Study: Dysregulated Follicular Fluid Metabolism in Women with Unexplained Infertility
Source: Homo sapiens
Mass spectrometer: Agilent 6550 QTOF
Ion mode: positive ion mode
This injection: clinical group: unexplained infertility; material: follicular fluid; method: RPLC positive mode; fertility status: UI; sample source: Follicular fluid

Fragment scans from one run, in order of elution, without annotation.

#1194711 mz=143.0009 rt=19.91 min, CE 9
100.034 [0.66]
101.022 [0.10]
111.150 [0.15]
112.048 [0.20]
124.967 [0.58]
126.013 [1.00]
126.029 [0.67]
126.088 [0.30]
127.036 [0.76]
143.001 [0.20]

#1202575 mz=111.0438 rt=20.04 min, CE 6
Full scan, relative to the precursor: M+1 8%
111.044 [1.00]
111.079 [0.02]
111.092 [0.01]

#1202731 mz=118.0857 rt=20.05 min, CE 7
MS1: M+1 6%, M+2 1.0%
102.036 [0.02]
118.086 [1.00]

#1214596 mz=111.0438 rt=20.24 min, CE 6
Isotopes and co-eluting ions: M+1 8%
111.043 [1.00]
111.081 [0.04]

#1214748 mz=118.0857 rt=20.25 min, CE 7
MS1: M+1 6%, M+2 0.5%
103.054 [0.01]
118.086 [1.00]

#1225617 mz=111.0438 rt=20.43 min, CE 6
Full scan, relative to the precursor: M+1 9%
110.059 [0.03]
111.044 [1.00]
111.079 [0.05]
111.384 [0.01]

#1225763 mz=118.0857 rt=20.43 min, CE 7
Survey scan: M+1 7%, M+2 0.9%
117.960 [0.01]
118.059 [0.01]
118.086 [1.00]
118.126 [0.01]

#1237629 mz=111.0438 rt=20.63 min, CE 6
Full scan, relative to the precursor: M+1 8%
110.097 [0.02]
111.044 [1.00]
111.079 [0.08]

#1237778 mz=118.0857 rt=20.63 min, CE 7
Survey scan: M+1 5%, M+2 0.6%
118.086 [1.00]

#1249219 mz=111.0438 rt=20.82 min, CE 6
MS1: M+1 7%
110.070 [0.01]
111.044 [1.00]
111.082 [0.01]

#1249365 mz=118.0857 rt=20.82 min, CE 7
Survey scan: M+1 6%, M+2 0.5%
103.053 [0.02]
118.085 [1.00]

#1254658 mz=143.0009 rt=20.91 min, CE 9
100.034 [0.82]
101.021 [0.08]
110.951 [0.26]
111.044 [0.89]
118.043 [0.68]
125.094 [1.00]
126.013 [0.62]
127.024 [0.30]
128.063 [0.15]

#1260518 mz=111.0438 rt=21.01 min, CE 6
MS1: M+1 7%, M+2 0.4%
110.059 [0.01]
111.043 [1.00]
111.080 [0.07]
111.143 [0.01]

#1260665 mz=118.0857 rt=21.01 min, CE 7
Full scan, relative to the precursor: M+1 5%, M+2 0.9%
100.029 [0.03]
118.086 [1.00]

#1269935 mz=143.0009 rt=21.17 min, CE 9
100.035 [1.00]
100.933 [0.60]

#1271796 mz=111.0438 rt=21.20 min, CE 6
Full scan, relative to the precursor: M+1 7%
110.035 [0.01]
111.044 [1.00]
111.080 [0.03]
111.392 [0.01]

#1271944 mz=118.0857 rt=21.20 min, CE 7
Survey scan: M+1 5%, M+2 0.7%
101.019 [0.02]
101.030 [0.02]
118.086 [1.00]

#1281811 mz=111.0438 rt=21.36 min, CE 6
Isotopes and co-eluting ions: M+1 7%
110.052 [0.01]
111.044 [1.00]
111.082 [0.01]

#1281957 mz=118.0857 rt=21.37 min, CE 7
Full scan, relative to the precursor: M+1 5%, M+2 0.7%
101.016 [0.02]
118.086 [1.00]

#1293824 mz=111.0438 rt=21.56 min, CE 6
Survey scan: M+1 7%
111.044 [1.00]
111.083 [0.01]
111.143 [0.01]

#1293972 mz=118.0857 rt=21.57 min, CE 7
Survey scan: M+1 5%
118.085 [1.00]

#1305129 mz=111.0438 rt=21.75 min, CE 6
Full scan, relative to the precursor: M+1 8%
111.043 [1.00]

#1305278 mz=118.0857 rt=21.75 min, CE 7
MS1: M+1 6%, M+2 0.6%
118.065 [0.01]
118.086 [1.00]
118.134 [0.01]

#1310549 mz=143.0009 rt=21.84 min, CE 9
100.033 [1.00]
101.016 [0.58]
114.983 [0.39]
125.073 [0.58]
128.980 [0.65]

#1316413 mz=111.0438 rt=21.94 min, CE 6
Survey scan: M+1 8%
111.044 [1.00]
111.080 [0.03]

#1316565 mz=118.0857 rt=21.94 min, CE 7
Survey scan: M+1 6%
101.016 [0.01]
118.085 [1.00]

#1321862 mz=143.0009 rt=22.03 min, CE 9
100.038 [0.68]
101.981 [0.40]
108.066 [0.35]
111.026 [0.45]
115.054 [0.51]
125.024 [0.40]
129.066 [0.41]
143.001 [1.00]

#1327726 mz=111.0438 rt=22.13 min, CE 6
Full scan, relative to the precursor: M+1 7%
111.044 [1.00]
111.079 [0.06]
111.115 [0.01]

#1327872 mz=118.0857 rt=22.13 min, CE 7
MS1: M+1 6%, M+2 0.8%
101.016 [0.01]
118.086 [1.00]

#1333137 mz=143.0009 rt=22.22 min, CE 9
100.032 [0.40]
101.037 [0.50]
117.069 [1.00]
126.095 [0.33]
127.012 [0.33]
128.062 [0.27]
143.001 [0.23]

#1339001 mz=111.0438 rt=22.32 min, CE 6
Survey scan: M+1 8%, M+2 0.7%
110.059 [0.02]
111.044 [1.00]
111.080 [0.08]

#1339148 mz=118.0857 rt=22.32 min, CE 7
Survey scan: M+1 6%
115.054 [0.01]
118.085 [1.00]

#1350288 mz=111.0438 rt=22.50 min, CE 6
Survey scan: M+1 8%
111.044 [1.00]
111.081 [0.05]

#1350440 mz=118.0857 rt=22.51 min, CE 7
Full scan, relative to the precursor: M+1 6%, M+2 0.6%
101.020 [0.01]
118.086 [1.00]

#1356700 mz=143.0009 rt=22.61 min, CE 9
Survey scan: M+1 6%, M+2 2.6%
100.035 [1.00]
100.957 [0.59]
102.955 [0.73]
125.021 [0.15]
127.041 [0.49]
143.001 [0.97]

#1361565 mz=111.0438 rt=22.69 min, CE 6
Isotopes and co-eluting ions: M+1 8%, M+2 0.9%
111.044 [1.00]
111.077 [0.01]

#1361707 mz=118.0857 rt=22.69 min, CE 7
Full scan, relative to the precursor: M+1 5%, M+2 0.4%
118.062 [0.02]
118.085 [1.00]

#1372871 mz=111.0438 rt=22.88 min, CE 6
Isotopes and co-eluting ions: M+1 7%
110.059 [0.01]
111.044 [1.00]
111.081 [0.02]

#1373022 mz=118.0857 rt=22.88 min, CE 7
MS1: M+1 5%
116.997 [0.03]
118.085 [1.00]

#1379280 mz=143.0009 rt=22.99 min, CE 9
100.035 [1.00]
100.056 [0.08]
111.042 [0.37]
125.092 [0.22]
127.023 [0.40]
128.062 [0.27]
